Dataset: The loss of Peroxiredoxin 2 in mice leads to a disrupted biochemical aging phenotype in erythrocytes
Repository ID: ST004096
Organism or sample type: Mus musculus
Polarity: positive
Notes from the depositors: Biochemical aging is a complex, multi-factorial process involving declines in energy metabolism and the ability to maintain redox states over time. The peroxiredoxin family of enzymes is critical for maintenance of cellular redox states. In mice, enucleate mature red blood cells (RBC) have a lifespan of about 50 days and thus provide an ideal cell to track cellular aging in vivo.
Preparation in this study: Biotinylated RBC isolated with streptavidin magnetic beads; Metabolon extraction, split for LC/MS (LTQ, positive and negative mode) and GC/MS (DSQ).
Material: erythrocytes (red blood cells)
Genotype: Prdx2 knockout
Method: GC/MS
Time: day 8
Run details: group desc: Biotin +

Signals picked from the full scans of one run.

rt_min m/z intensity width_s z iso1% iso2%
5.57 187.9 1.2e5 1 - - -
5.57 189.3 1.2e5 2 - - -
5.57 146.1 1.2e5 1 - - -
5.57 151.1 1.1e5 1 - - -
5.57 149.1 1.1e5 2 - - -
5.57 102.8 1.1e5 2 - - -
5.57 337.2 1.0e5 1 - - -
5.57 71.2 1.0e5 1 - - -
5.57 232.1 1.0e5 1 - - -
5.57 130.8 9.2e4 2 - - -
5.57 172.0 7.3e4 1 - - -
5.57 119.0 6.9e4 3 - - -
5.57 145.0 5.9e4 1 - - -
5.57 192.2 1.7e5 2 - - -
5.57 174.2 9.7e4 1 - - -
5.57 70.1 9.3e4 1 - - -
5.57 116.9 6.9e4 2 - - -
5.57 175.1 6.6e4 1 - - -
5.57 295.2 6.5e4 1 - - -
5.62 56.1 9.6e4 2 - - -
5.62 197.2 8.5e4 2 - - -
5.63 242.3 8.0e4 3 - - -
5.64 71.1 1.2e5 2 - - -
5.64 134.3 1.0e5 2 - - -
5.64 189.1 1.0e5 1 - - -
5.64 170.2 1.0e5 1 - - -
5.64 120.0 9.2e4 3 - - -
5.64 180.3 8.5e4 1 - - -
5.64 65.4 8.3e4 1 - - -
5.64 57.0 6.3e4 2 - - -
5.64 221.2 2.8e5 1 1 25 23
5.64 100.0 2.3e5 1 - - -
5.64 193.2 2.1e5 1 - - -
5.64 266.2 2.0e5 1 - - -
5.64 150.2 2.0e5 1 - - -
5.64 175.1 1.5e5 2 - - -
5.64 151.9 1.5e5 1 - - -
5.64 188.1 1.5e5 2 - - -
5.64 59.1 1.5e5 1 - - -
5.64 243.1 1.4e5 1 - - -
5.64 242.1 1.3e5 2 - - -
5.64 58.1 1.3e5 2 - - -
5.64 158.2 1.3e5 1 - - -
5.64 178.1 1.2e5 1 - - -
5.64 119.2 8.8e4 1 - - -
5.64 132.0 8.8e4 2 - - -
5.64 195.1 7.5e4 1 - - -
5.64 153.1 7.3e4 1 - - -
5.64 205.3 7.2e4 2 - - -
5.64 70.1 7.2e4 2 - - -
5.64 190.2 7.2e4 2 - - -
5.64 117.0 7.0e4 2 - - -
5.64 129.8 6.8e4 1 - - -
5.64 262.2 6.7e4 1 - - -
5.64 228.2 6.5e4 1 - - -
5.64 244.2 6.5e4 1 - - -
5.65 66.2 1.3e5 1 - - -
5.65 173.2 1.1e5 1 - - -
5.65 102.2 9.4e4 1 - - -
5.65 78.0 9.3e4 1 - - -
5.65 194.2 9.0e4 1 - - -
5.65 114.8 8.1e4 2 - - -
5.65 267.2 7.0e4 1 - - -
5.65 101.3 6.4e4 1 - - -
5.65 191.2 1.2e5 1 - - -
5.67 96.0 1.2e5 2 - - -
5.68 78.1 7.3e4 2 - - -
5.69 56.1 1.3e5 2 - - -
5.69 392.2 9.5e4 1 1 39 -
5.69 148.8 6.6e4 1 - - -
5.70 282.2 6.1e4 1 - - -
5.70 208.2 1.6e5 3 - - -
5.70 206.2 8.7e4 4 - - -
5.70 99.4 8.5e4 1 - - -
5.70 55.2 6.9e4 1 - - -
5.71 65.8 7.1e4 2 - - -
5.71 188.2 1.4e5 1 - - -
5.71 71.7 7.7e4 2 - - -
5.72 131.0 7.7e4 7 - - -
5.72 267.3 7.0e4 1 - - -
5.73 66.0 7.5e4 4 - - -
5.74 72.3 2.4e5 1 - - -
5.75 130.3 1.6e5 2 - - -
5.75 202.2 1.5e5 1 1 17 -
5.75 76.1 1.5e5 1 - - -
5.75 174.3 8.3e4 1 - - -
5.75 130.1 2.2e5 1 - - -
5.75 59.1 8.2e4 2 - - -
5.75 100.0 6.3e4 2 - - -
5.76 206.3 8.9e4 2 - - -
5.77 146.1 1.9e5 2 - - -
5.77 96.2 8.5e4 5 - - -
5.77 120.0 7.1e4 2 - - -
5.78 51.0 6.2e4 2 - - -
5.79 209.1 1.0e5 2 - - -
5.80 255.1 1.2e5 2 - - -
5.80 209.9 7.2e4 1 - - -
5.80 134.1 6.8e4 1 - - -
5.80 102.5 6.6e4 1 - - -
5.80 270.1 6.6e4 1 - - -
